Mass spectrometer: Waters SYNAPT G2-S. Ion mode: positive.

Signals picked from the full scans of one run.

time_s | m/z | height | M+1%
623 | 585.557 | 3.0e3 | -
623 | 548.609 | 3.0e3 | -
623 | 227.200 | 2.3e3 | -
624 | 559.541 | 5.2e3 | -
624 | 882.762 | 5.0e3 | -
624 | 860.670 | 4.7e3 | 74
624 | 237.221 | 4.1e3 | -
624 | 899.709 | 4.1e3 | -
624 | 1002.683 | 3.8e3 | -
624 | 505.423 | 3.7e3 | -
624 | 706.669 | 2.7e3 | -
625 | 863.634 | 6.5e3 | -
625 | 453.371 | 5.3e3 | -
625 | 240.231 | 4.1e3 | -
625 | 353.340 | 4.1e3 | -
625 | 559.469 | 3.5e3 | -
625 | 409.282 | 2.7e3 | -
626 | 877.650 | 6.6e3 | -
626 | 1001.202 | 4.8e3 | 94
626 | 913.725 | 4.5e3 | -
626 | 545.453 | 4.0e3 | -
626 | 619.523 | 3.7e3 | -
626 | 587.573 | 3.6e3 | -
626 | 399.323 | 3.5e3 | -
626 | 219.211 | 3.1e3 | -
626 | 385.343 | 2.8e3 | -
627 | 593.525 | 6.5e3 | -
627 | 367.334 | 6.3e3 | -
627 | 724.714 | 5.0e3 | -
627 | 522.529 | 4.2e3 | -
627 | 704.687 | 3.8e3 | -
627 | 906.681 | 3.2e3 | -
627 | 680.571 | 3.1e3 | -
628 | 311.274 | 6.0e3 | -
628 | 624.624 | 5.2e3 | -
628 | 911.710 | 4.3e3 | -
628 | 715.542 | 3.5e3 | -
628 | 680.687 | 3.1e3 | -
628 | 732.718 | 3.0e3 | -
628 | 410.398 | 2.9e3 | -
629 | 575.572 | 4.2e3 | -
629 | 395.386 | 4.1e3 | -
629 | 910.782 | 4.0e3 | -
629 | 1075.222 | 3.6e3 | -
629 | 710.688 | 2.9e3 | -
630 | 905.681 | 5.3e3 | -
630 | 691.658 | 5.0e3 | -
630 | 634.171 | 3.8e3 | -
630 | 999.684 | 2.6e3 | -
631 | 733.535 | 5.2e3 | -
631 | 574.488 | 4.9e3 | -
631 | 587.500 | 4.7e3 | -
631 | 381.371 | 3.1e3 | -
631 | 714.583 | 3.0e3 | -
632 | 887.708 | 6.2e3 | -
632 | 589.588 | 5.1e3 | -
632 | 453.355 | 4.4e3 | -
632 | 986.780 | 2.9e3 | -
634 | 931.845 | 6.1e3 | -
634 | 617.524 | 5.2e3 | -
634 | 427.304 | 5.1e3 | -
634 | 915.735 | 4.0e3 | -
634 | 952.811 | 2.4e3 | -
635 | 914.796 | 5.1e3 | -
635 | 879.734 | 3.9e3 | -
635 | 413.288 | 3.8e3 | -
635 | 578.657 | 3.7e3 | -
635 | 956.854 | 3.7e3 | -
636 | 964.849 | 6.2e3 | -
636 | 284.294 | 2.5e3 | -
636 | 493.256 | 2.2e3 | -
637 | 409.402 | 3.9e3 | -
637 | 959.876 | 3.9e3 | -
637 | 629.547 | 3.5e3 | -
637 | 902.276 | 3.4e3 | -
637 | 947.729 | 3.0e3 | -
637 | 698.653 | 2.6e3 | -
637 | 837.235 | 2.0e3 | -
638 | 747.548 | 4.2e3 | -
638 | 907.710 | 4.2e3 | -
638 | 686.552 | 3.4e3 | -
638 | 284.330 | 3.1e3 | -
638 | 1151.238 | 2.8e3 | -
638 | 161.133 | 2.1e3 | -
639 | 915.815 | 3.4e3 | -
639 | 992.880 | 2.7e3 | -
639 | 708.718 | 2.5e3 | -
639 | 681.490 | 2.3e3 | -
640 | 928.825 | 5.9e3 | 56
640 | 423.417 | 2.6e3 | -
640 | 511.394 | 2.1e3 | -
641 | 954.828 | 3.3e3 | -
641 | 371.226 | 1.9e3 | -
642 | 813.629 | 5.3e3 | -
642 | 638.591 | 4.9e3 | -
642 | 631.561 | 4.4e3 | -
642 | 591.604 | 4.3e3 | -
642 | 733.542 | 3.6e3 | -
642 | 913.766 | 3.5e3 | -
642 | 854.671 | 3.0e3 | -
642 | 700.562 | 2.9e3 | -
642 | 787.659 | 2.7e3 | -
643 | 1077.305 | 5.2e3 | -
643 | 619.562 | 4.2e3 | -
643 | 775.603 | 3.1e3 | -
643 | 773.595 | 2.3e3 | -
644 | 887.751 | 6.7e3 | -
644 | 296.294 | 2.8e3 | -
644 | 712.621 | 2.5e3 | -
644 | 1013.810 | 2.4e3 | -
644 | 748.555 | 1.8e3 | -
645 | 910.729 | 4.7e3 | -
645 | 882.718 | 4.1e3 | -
645 | 703.502 | 2.6e3 | -
645 | 605.618 | 2.5e3 | -
645 | 964.736 | 2.5e3 | -
645 | 961.887 | 2.4e3 | -
645 | 949.753 | 2.4e3 | -
646 | 916.827 | 6.6e3 | 59
646 | 693.610 | 2.9e3 | -
646 | 957.855 | 2.1e3 | -
646 | 542.563 | 2.0e3 | -
647 | 617.535 | 3.1e3 | -
647 | 929.715 | 2.8e3 | -
648 | 787.611 | 3.8e3 | -
648 | 745.542 | 2.9e3 | -
648 | 680.581 | 2.8e3 | -
648 | 389.396 | 2.1e3 | -
648 | 416.371 | 2.1e3 | -
648 | 327.380 | 1.9e3 | -
650 | 284.330 | 3.3e3 | -
650 | 929.807 | 2.4e3 | -
650 | 980.589 | 1.8e3 | -
651 | 958.873 | 5.9e3 | -
651 | 594.550 | 5.1e3 | -
651 | 633.577 | 4.2e3 | -
651 | 639.607 | 2.0e3 | -
651 | 670.618 | 2.0e3 | -
651 | 903.278 | 1.6e3 | -
652 | 344.314 | 2.1e3 | -
652 | 1014.667 | 2.0e3 | -
653 | 937.751 | 3.9e3 | -
653 | 659.474 | 2.5e3 | -
653 | 343.306 | 2.5e3 | -
653 | 717.513 | 2.4e3 | -
653 | 684.579 | 2.2e3 | -
653 | 1000.691 | 2.0e3 | -
653 | 242.283 | 1.8e3 | -
654 | 888.764 | 5.5e3 | -
654 | 814.633 | 3.3e3 | -
654 | 944.854 | 3.1e3 | -
654 | 761.581 | 2.6e3 | -
654 | 680.590 | 2.3e3 | -
654 | 740.656 | 2.2e3 | -
654 | 677.473 | 1.9e3 | -
654 | 493.254 | 1.9e3 | -
655 | 854.801 | 5.2e3 | -
655 | 814.646 | 2.3e3 | -
655 | 760.452 | 2.2e3 | -
656 | 867.812 | 6.7e3 | -
656 | 621.578 | 5.0e3 | 62
656 | 875.728 | 2.7e3 | -
656 | 612.553 | 2.3e3 | -
656 | 341.396 | 1.7e3 | -
656 | 321.315 | 1.5e3 | -
657 | 647.593 | 3.3e3 | -
657 | 954.806 | 3.1e3 | -
657 | 734.535 | 2.5e3 | -
657 | 936.742 | 2.4e3 | -
657 | 577.367 | 2.2e3 | -
657 | 945.860 | 2.2e3 | -
658 | 399.323 | 2.9e3 | -
658 | 720.520 | 2.3e3 | -
659 | 951.774 | 2.5e3 | -
659 | 957.673 | 2.4e3 | -
659 | 374.326 | 2.0e3 | -
660 | 939.769 | 4.2e3 | -
660 | 634.581 | 2.5e3 | -
660 | 316.290 | 1.9e3 | -
661 | 661.609 | 4.5e3 | -
661 | 638.591 | 4.2e3 | -
661 | 813.633 | 4.2e3 | -
661 | 706.503 | 2.6e3 | -
661 | 712.607 | 2.0e3 | -
661 | 691.656 | 2.0e3 | -
662 | 914.759 | 4.9e3 | -
662 | 579.348 | 2.0e3 | -
662 | 357.067 | 1.8e3 | -
663 | 635.593 | 6.1e3 | -
663 | 942.789 | 3.7e3 | -
663 | 693.617 | 3.0e3 | -
664 | 960.888 | 6.0e3 | -
664 | 573.485 | 2.0e3 | -
664 | 207.032 | 1.9e3 | -
665 | 689.640 | 2.7e3 | -
665 | 794.260 | 1.9e3 | -
665 | 488.507 | 1.7e3 | -
666 | 928.774 | 5.7e3 | -
666 | 953.787 | 4.7e3 | -
666 | 832.705 | 4.3e3 | -
666 | 947.877 | 3.0e3 | -
666 | 735.517 | 2.7e3 | -
666 | 678.640 | 2.1e3 | -
666 | 772.596 | 2.1e3 | -
666 | 355.283 | 2.0e3 | -
667 | 894.840 | 6.4e3 | -
667 | 872.728 | 4.8e3 | -
667 | 936.562 | 2.1e3 | -
668 | 916.774 | 3.3e3 | -
668 | 674.497 | 1.6e3 | -
670 | 284.316 | 3.7e3 | -
670 | 752.658 | 3.1e3 | -
670 | 760.576 | 2.4e3 | -
670 | 896.728 | 2.3e3 | -
670 | 931.826 | 2.2e3 | -
670 | 399.248 | 2.1e3 | -
671 | 941.787 | 6.3e3 | -
671 | 946.873 | 5.7e3 | -
671 | 856.690 | 4.1e3 | -
671 | 895.846 | 3.7e3 | -
671 | 636.595 | 3.5e3 | -
671 | 489.316 | 2.1e3 | -
671 | 321.315 | 1.7e3 | -
672 | 915.769 | 5.2e3 | -
672 | 780.254 | 3.5e3 | -
672 | 650.612 | 3.4e3 | -
672 | 898.748 | 3.4e3 | -
672 | 662.612 | 2.7e3 | -
672 | 541.259 | 2.1e3 | -
672 | 623.449 | 1.5e3 | -
673 | 962.903 | 4.9e3 | -
673 | 954.791 | 3.3e3 | -
673 | 714.585 | 2.1e3 | -
673 | 980.586 | 1.9e3 | -
674 | 955.803 | 6.5e3 | 65
674 | 967.802 | 3.6e3 | 64
674 | 675.625 | 3.5e3 | -
674 | 678.643 | 2.3e3 | -
674 | 701.407 | 2.2e3 | -
674 | 634.442 | 2.0e3 | -
674 | 672.409 | 1.6e3 | -
675 | 948.889 | 5.8e3 | -
675 | 903.788 | 2.5e3 | -
675 | 282.051 | 2.4e3 | -
675 | 853.658 | 2.2e3 | -
676 | 922.873 | 5.2e3 | 56
676 | 961.892 | 3.8e3 | -
676 | 616.457 | 2.1e3 | -
676 | 259.282 | 1.6e3 | -
677 | 818.716 | 3.2e3 | -
677 | 804.487 | 2.1e3 | -
677 | 341.396 | 1.7e3 | -
678 | 935.877 | 6.6e3 | -
678 | 649.610 | 6.4e3 | -
678 | 749.524 | 2.8e3 | -
678 | 413.288 | 2.6e3 | -
678 | 788.890 | 2.2e3 | -
678 | 696.187 | 2.2e3 | -
678 | 562.488 | 1.5e3 | -
679 | 884.716 | 2.6e3 | -
679 | 903.804 | 2.1e3 | -
679 | 637.388 | 1.8e3 | -
680 | 733.535 | 3.9e3 | -
680 | 819.724 | 2.1e3 | -
680 | 355.284 | 1.9e3 | -
680 | 654.599 | 1.7e3 | -
680 | 283.048 | 1.5e3 | -
681 | 860.745 | 3.0e3 | -
681 | 974.904 | 2.8e3 | -
681 | 775.611 | 2.6e3 | -
681 | 399.249 | 2.0e3 | -
681 | 520.138 | 2.0e3 | -
682 | 284.331 | 3.9e3 | -
682 | 949.893 | 3.5e3 | -
682 | 942.793 | 2.7e3 | -
682 | 693.619 | 2.6e3 | -
682 | 615.462 | 2.1e3 | -
682 | 833.716 | 2.0e3 | -
682 | 905.689 | 2.0e3 | -
682 | 886.731 | 1.9e3 | -
682 | 357.066 | 1.8e3 | -
683 | 930.812 | 4.1e3 | -
683 | 752.666 | 3.1e3 | -
683 | 985.707 | 2.3e3 | -
683 | 767.691 | 1.8e3 | -
683 | 311.257 | 1.6e3 | -
684 | 706.496 | 2.2e3 | -
684 | 936.561 | 2.1e3 | -
684 | 790.635 | 2.0e3 | -
684 | 499.104 | 1.7e3 | -
685 | 981.818 | 3.6e3 | 72
685 | 430.087 | 1.8e3 | -
686 | 993.737 | 2.1e3 | -
686 | 725.517 | 1.6e3 | -
686 | 423.198 | 1.6e3 | -
688 | 958.824 | 2.6e3 | -
688 | 504.106 | 2.2e3 | -
688 | 976.918 | 1.8e3 | -
688 | 701.408 | 1.6e3 | -
688 | 634.446 | 1.6e3 | -
688 | 558.419 | 1.6e3 | -
690 | 929.787 | 6.1e3 | 52
690 | 937.892 | 2.1e3 | -
690 | 773.589 | 2.1e3 | -
690 | 1132.308 | 2.0e3 | -
690 | 804.484 | 1.9e3 | -
690 | 988.922 | 1.4e3 | -
691 | 664.454 | 2.7e3 | -
691 | 832.500 | 2.2e3 | -
691 | 269.099 | 1.8e3 | -
691 | 467.409 | 1.5e3 | -
692 | 284.318 | 4.1e3 | -
692 | 872.711 | 3.7e3 | -
692 | 753.465 | 2.1e3 | -
692 | 637.967 | 1.7e3 | -
692 | 659.979 | 1.6e3 | -
692 | 407.334 | 1.4e3 | -
693 | 868.682 | 2.5e3 | -
693 | 512.412 | 2.0e3 | -
693 | 347.182 | 1.3e3 | -
694 | 874.759 | 2.7e3 | -
694 | 860.672 | 1.6e3 | -
695 | 369.362 | 3.7e3 | -
695 | 735.515 | 2.2e3 | -
695 | 793.540 | 2.1e3 | -
696 | 773.602 | 2.3e3 | -
696 | 708.126 | 1.7e3 | -
696 | 734.536 | 1.6e3 | -
696 | 177.118 | 1.5e3 | -
697 | 341.304 | 1.6e3 | -
697 | 702.416 | 1.5e3 | -
698 | 799.617 | 2.4e3 | -
698 | 964.712 | 2.4e3 | -
698 | 1036.764 | 2.0e3 | -
698 | 621.392 | 1.9e3 | -
698 | 881.591 | 1.9e3 | -
698 | 639.607 | 1.8e3 | -
698 | 446.294 | 1.3e3 | -
699 | 413.282 | 2.0e3 | -
699 | 720.519 | 1.8e3 | -
699 | 324.253 | 1.7e3 | -
699 | 884.706 | 1.7e3 | -
699 | 929.182 | 1.5e3 | -
699 | 693.339 | 1.3e3 | -
700 | 1024.616 | 1.6e3 | -
701 | 818.685 | 2.9e3 | -
701 | 925.616 | 2.1e3 | -
701 | 1009.850 | 1.8e3 | -
701 | 485.301 | 1.6e3 | -
702 | 600.467 | 1.8e3 | -
702 | 672.408 | 1.8e3 | -
702 | 425.320 | 1.7e3 | -
702 | 967.801 | 1.5e3 | -
703 | 423.198 | 1.7e3 | -
703 | 998.855 | 1.6e3 | -
703 | 316.290 | 1.4e3 | -
704 | 793.537 | 1.8e3 | -
704 | 896.711 | 1.8e3 | -
706 | 809.539 | 1.6e3 | -
706 | 476.305 | 1.4e3 | -
707 | 780.147 | 3.7e3 | -
707 | 802.627 | 2.3e3 | -
707 | 925.757 | 1.7e3 | -
707 | 856.163 | 1.6e3 | -
708 | 638.593 | 2.6e3 | -
708 | 761.575 | 1.9e3 | -
708 | 837.566 | 1.7e3 | -
708 | 879.814 | 1.6e3 | -
708 | 993.743 | 1.5e3 | -
708 | 1101.724 | 1.4e3 | -
709 | 872.724 | 2.6e3 | -
709 | 840.648 | 2.0e3 | -
709 | 343.305 | 1.7e3 | -
709 | 309.278 | 1.2e3 | -
710 | 717.512 | 2.0e3 | -
710 | 332.520 | 1.3e3 | -
712 | 701.407 | 2.0e3 | -
712 | 985.708 | 1.8e3 | -
713 | 905.683 | 1.8e3 | -
714 | 752.678 | 1.8e3 | -
715 | 752.565 | 1.3e3 | -
